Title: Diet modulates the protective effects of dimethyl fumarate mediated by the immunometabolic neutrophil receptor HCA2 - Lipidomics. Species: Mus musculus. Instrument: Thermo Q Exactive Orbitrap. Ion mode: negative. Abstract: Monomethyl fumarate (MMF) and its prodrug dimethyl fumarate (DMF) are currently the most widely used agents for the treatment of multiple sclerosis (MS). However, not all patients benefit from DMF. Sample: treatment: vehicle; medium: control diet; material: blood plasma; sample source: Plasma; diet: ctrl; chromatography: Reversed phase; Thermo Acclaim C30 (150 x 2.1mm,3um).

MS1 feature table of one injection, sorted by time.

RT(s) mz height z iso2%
12 469.7814 2.3e5 - -
12 352.8538 8.7e4 - -
12 465.7873 5.3e4 - -
12 479.8030 5.1e4 - -
73 1607.8688 5.5e5 1 -
73 578.8662 3.6e5 - -
73 1465.7509 3.2e5 - -
73 1709.8508 3.1e5 - -
73 1739.9491 2.9e5 1 73
74 1431.7680 7.5e5 - -
74 1475.7929 7.3e5 1 57
74 1519.8199 6.9e5 - -
74 1563.8444 6.0e5 1 75
74 1651.8976 5.1e5 1 70
74 500.8501 5.0e5 - -
74 568.8373 5.0e5 - -
74 510.8787 4.9e5 - -
74 556.7223 4.4e5 - -
74 1521.8203 4.4e5 - -
74 1533.7484 3.8e5 - -
74 516.8244 3.7e5 - -
74 1300.6914 3.4e5 - -
74 526.8525 3.2e5 - -
74 532.7172 3.2e5 - -
74 1211.6374 3.1e5 1 -
74 1665.8312 3.1e5 - -
74 506.7958 3.0e5 - -
74 586.8085 2.9e5 - -
74 636.8245 2.9e5 - -
74 1696.9266 2.8e5 1 -
74 588.6782 2.7e5 - -
74 594.8406 2.7e5 - -
74 1167.6130 2.5e5 - -
74 1447.6968 2.0e5 - -
74 1637.7309 2.0e5 - -
74 524.8942 1.7e5 - -
74 1593.7099 1.6e5 - -
74 662.8276 1.6e5 - -
76 444.6726 6.0e5 - -
76 478.7070 4.8e5 - -
76 546.6942 3.7e5 - -
76 480.7039 3.6e5 - -
76 464.7298 3.4e5 - -
76 496.7673 3.3e5 - -
76 462.7331 3.3e5 - -
76 452.7045 3.1e5 - -
76 596.6213 2.5e5 - -
76 1549.6846 2.4e5 - -
76 486.7384 2.3e5 - -
76 1257.6639 2.2e5 - -
76 288.8570 2.0e5 - -
76 500.7618 1.9e5 - -
76 1459.6350 1.7e5 - -
79 333.0066 3.9e5 - -
79 349.0013 3.5e5 - -
81 1387.7419 7.1e5 - -
81 1343.7153 6.2e5 - -
84 366.9854 6.1e5 - -
84 269.0754 5.8e5 - -
84 398.1008 5.4e5 - -
84 281.1389 4.1e5 - -
84 353.0334 3.9e5 - -
84 693.0839 3.3e5 - -
84 368.9839 1.5e5 - -
84 354.9940 1.4e5 - -
86 643.1037 5.9e5 - -
86 621.1215 5.9e5 - -
86 627.1384 5.6e5 - -
86 393.2547 5.5e5 - -
86 649.1197 5.4e5 - -
86 687.0730 5.2e5 - -
86 347.0028 4.9e5 - -
86 273.1706 4.0e5 - -
86 658.0677 3.2e5 - -
86 343.2122 3.1e5 - -
86 731.0374 3.0e5 - -
86 703.0412 2.0e5 - -
86 737.0478 1.6e5 - -
86 292.0794 1.5e5 - -
90 449.2754 3.0e5 - -
90 753.0214 2.6e5 - -
90 725.0250 2.0e5 - -
92 439.2466 5.0e5 - -
92 283.1549 4.9e5 - -
92 315.1270 4.4e5 - -
92 359.1895 3.3e5 - -
92 327.2175 1.8e5 - -
92 957.1823 1.3e5 - -
92 762.9792 1.2e5 - -
92 485.2906 1.1e5 - -
92 1083.0607 1.0e5 - -
92 295.1547 7.3e4 - -
95 498.2892 5.1e5 1 -
95 671.1024 4.7e5 - -
95 453.2858 3.8e5 - -
95 556.3247 3.5e5 - -
95 709.0552 3.4e5 - -
95 1001.1463 2.4e5 - -
95 305.1426 1.9e5 - -
95 1017.1148 1.8e5 - -
95 496.3037 1.6e5 - -
95 979.1636 1.6e5 - -
95 963.1931 1.5e5 - -
95 985.1751 1.3e5 - -
95 471.3114 1.2e5 - -
95 309.2069 1.1e5 - -
95 519.1488 9.6e4 - -
95 724.0140 7.9e4 - -
97 365.0231 6.4e5 - -
97 405.2645 5.3e5 - -
97 367.0204 4.0e5 - -
97 401.2542 2.8e5 - -
97 309.0403 2.7e5 - -
97 1023.1285 1.8e5 - -
97 1061.0794 1.6e5 - -
97 1010.0945 1.6e5 - -
97 365.2096 1.2e5 - -
97 346.0555 1.0e5 - -
100 395.2436 4.9e5 - -
100 1048.0426 9.5e4 - -
100 373.1783 8.0e4 - -
103 431.2202 2.7e5 1 -
103 501.3222 1.7e5 - -
103 994.1228 1.6e5 1 -
103 309.1705 1.2e5 - -
103 1016.1048 1.2e5 - -
103 511.1825 9.6e4 - -
103 371.2436 8.0e4 - -
103 283.1371 7.7e4 - -
103 344.0153 7.4e4 - -
103 683.0586 7.3e4 - -
103 950.1604 6.5e4 - -
103 271.0515 5.0e4 - -
104 263.1651 2.8e5 - -
104 293.1757 2.6e5 1 -
104 1032.0760 1.8e5 1 -
104 499.3072 1.2e5 - -
104 1026.0594 8.8e4 - -
104 491.3377 8.2e4 - -
105 311.2226 3.3e5 1 -
105 391.2852 2.4e5 - -
105 1054.0579 1.2e5 - -
105 343.9729 1.1e5 - -
105 281.1756 8.4e4 - -
105 267.1139 6.4e4 - -
105 539.3047 5.0e4 - -
107 313.2382 5.9e5 - -
107 420.2178 2.2e5 1 -
107 655.4433 1.2e5 1 -
107 545.1454 9.2e4 - -
107 387.2751 8.4e4 - -
107 409.2862 6.7e4 - -
107 721.0108 5.2e4 - -
107 674.0070 4.7e4 - -
107 1045.1124 4.2e4 - -
109 696.0198 1.4e5 - -
109 583.2566 6.4e4 - -
109 478.1984 4.7e4 - -
109 584.3574 4.2e4 - -
109 524.3354 4.2e4 - -
109 269.0754 3.6e4 - -
111 1025.0532 1.0e5 - -
111 1070.0266 7.9e4 - -
111 329.0388 7.8e4 - -
111 485.3275 5.7e4 - -
111 323.1860 3.9e4 - -
112 499.2852 8.2e4 - -
112 343.0623 6.3e4 - -
112 1090.9977 5.9e4 - -
114 680.0497 2.4e5 - -
114 702.0315 1.3e5 - -
114 688.9979 1.1e5 - -
114 343.9774 6.7e4 - -
116 403.0655 1.7e5 - -
116 295.1911 9.2e4 - -
116 283.1912 9.1e4 - -
116 1063.0066 6.6e4 - -
116 579.2211 5.8e4 - -
116 672.1061 5.8e4 - -
116 685.2887 5.2e4 - -
118 277.1806 1.5e5 - -
118 557.2385 9.6e4 - -
118 309.1528 5.6e4 - -
118 321.1468 4.9e4 - -
118 623.1847 4.7e4 - -
119 601.2030 6.5e4 - -
119 350.1252 6.4e4 - -
119 333.1351 6.0e4 - -
119 323.1062 4.2e4 - -
119 335.1864 4.1e4 - -
119 377.1612 3.7e4 - -
121 457.3323 1.8e5 1 -
121 309.2070 7.6e4 - -
121 1085.9934 5.3e4 - -
122 710.9793 1.8e5 1 -
122 377.2695 6.8e4 - -
124 739.9883 7.8e4 - -
124 1047.0360 7.6e4 - -
124 396.9610 4.9e4 - -
124 521.0459 4.7e4 - -
